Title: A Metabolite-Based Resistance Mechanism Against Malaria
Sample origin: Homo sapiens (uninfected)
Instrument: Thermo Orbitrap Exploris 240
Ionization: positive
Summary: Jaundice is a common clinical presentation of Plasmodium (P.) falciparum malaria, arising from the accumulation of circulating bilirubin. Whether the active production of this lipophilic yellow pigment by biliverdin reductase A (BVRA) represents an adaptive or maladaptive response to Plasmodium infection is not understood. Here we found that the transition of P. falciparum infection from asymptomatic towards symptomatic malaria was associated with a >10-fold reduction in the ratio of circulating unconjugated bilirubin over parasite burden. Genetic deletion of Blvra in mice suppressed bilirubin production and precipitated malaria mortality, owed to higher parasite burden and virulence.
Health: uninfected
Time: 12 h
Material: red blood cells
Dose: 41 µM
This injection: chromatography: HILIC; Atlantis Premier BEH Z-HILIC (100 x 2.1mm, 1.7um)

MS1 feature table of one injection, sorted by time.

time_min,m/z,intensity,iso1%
13.69,74.0978,6.8e4,-
13.71,351.2056,3.9e5,15
13.71,896.5859,1.6e5,-
13.71,721.1445,1.2e5,-
13.71,896.8224,9.0e4,-
13.71,844.3300,7.8e4,-
13.72,757.2513,3.3e5,-
13.72,889.8801,1.5e5,-
13.72,757.5010,1.3e5,-
13.72,888.2317,1.3e5,-
13.72,843.0006,1.2e5,-
13.72,796.4219,1.1e5,-
13.72,840.4442,1.1e5,-
13.72,892.9990,1.1e5,-
13.72,155.0789,9.7e4,-
13.72,893.9363,9.3e4,-
13.72,839.5544,7.8e4,-
13.72,232.1653,7.6e4,-
13.72,797.8423,7.6e4,-
13.72,794.1563,7.4e4,-
13.72,892.4697,7.0e4,-
13.72,189.1595,6.6e4,-
13.72,891.4684,6.3e4,-
13.74,759.3515,1.5e5,-
13.74,373.0143,1.1e5,-
13.74,385.1454,1.1e5,-
13.74,891.8810,1.0e5,-
13.74,757.6028,9.3e4,-
13.74,840.7228,9.2e4,-
13.74,321.1062,8.1e4,-
13.74,896.8799,7.8e4,-
13.74,838.7754,7.5e4,-
13.74,245.2333,7.4e4,-
13.74,888.7617,7.3e4,-
13.75,203.2227,6.3e5,9
13.75,138.1137,3.9e5,-
13.75,134.0940,2.4e5,-
13.75,265.1867,1.9e5,-
13.75,218.1860,1.7e5,-
13.75,793.1020,1.4e5,54
13.75,805.4761,1.3e5,-
13.75,483.1221,1.3e5,-
13.75,759.6516,1.3e5,-
13.75,121.0872,1.2e5,-
13.75,275.0376,1.0e5,-
13.75,798.3167,8.9e4,-
13.75,839.6099,8.8e4,-
13.75,890.2921,8.6e4,-
13.75,795.0513,8.0e4,-
13.75,844.1653,7.9e4,-
13.75,322.1041,7.1e4,-
13.75,721.0966,6.8e4,-
13.77,117.0738,4.0e5,-
13.77,890.0577,1.1e5,-
13.77,887.4078,1.0e5,-
13.77,799.0510,1.0e5,-
13.77,401.1105,1.0e5,-
13.77,794.7891,8.5e4,-
13.77,842.7771,8.3e4,-
13.77,887.1733,7.9e4,-
13.77,891.4107,7.1e4,-
13.77,838.1611,7.1e4,104
13.77,898.9977,6.4e4,-
13.77,233.0783,6.3e4,-
13.78,757.3514,4.7e5,-
13.78,129.1384,1.1e5,-
13.78,798.6321,1.0e5,-
13.78,846.8870,9.8e4,-
13.78,891.6463,9.7e4,-
13.78,837.2750,9.7e4,-
13.78,177.0608,9.2e4,-
13.78,842.8322,9.1e4,-
13.78,892.0578,8.6e4,-
13.80,72.0806,2.7e5,-
13.80,896.6447,1.1e5,-
13.80,893.4705,7.5e4,-
13.81,184.0730,2.7e5,-
13.81,759.5507,1.0e5,-
13.81,848.7727,6.4e4,-
13.83,721.3356,7.2e4,-
13.84,796.7371,7.6e4,-
13.86,374.3007,1.1e5,-
13.86,896.7615,8.1e4,-
13.86,889.5859,7.8e4,-
13.88,799.2111,1.7e5,-
13.88,798.2110,1.1e5,-
13.88,892.1755,7.4e4,-
13.88,850.3916,6.6e4,-
13.88,892.8794,6.3e4,-
13.89,797.8937,7.2e4,-
13.89,848.8321,6.6e4,-
13.91,347.1668,1.5e5,-
13.91,889.7042,1.1e5,-
13.91,846.6647,8.9e4,-
13.92,796.2631,1.2e5,-
13.95,505.1526,7.6e4,-
13.97,335.1919,2.1e5,-
13.97,795.9987,8.3e4,-
13.97,218.9838,7.4e4,-
13.97,838.9438,6.9e4,-
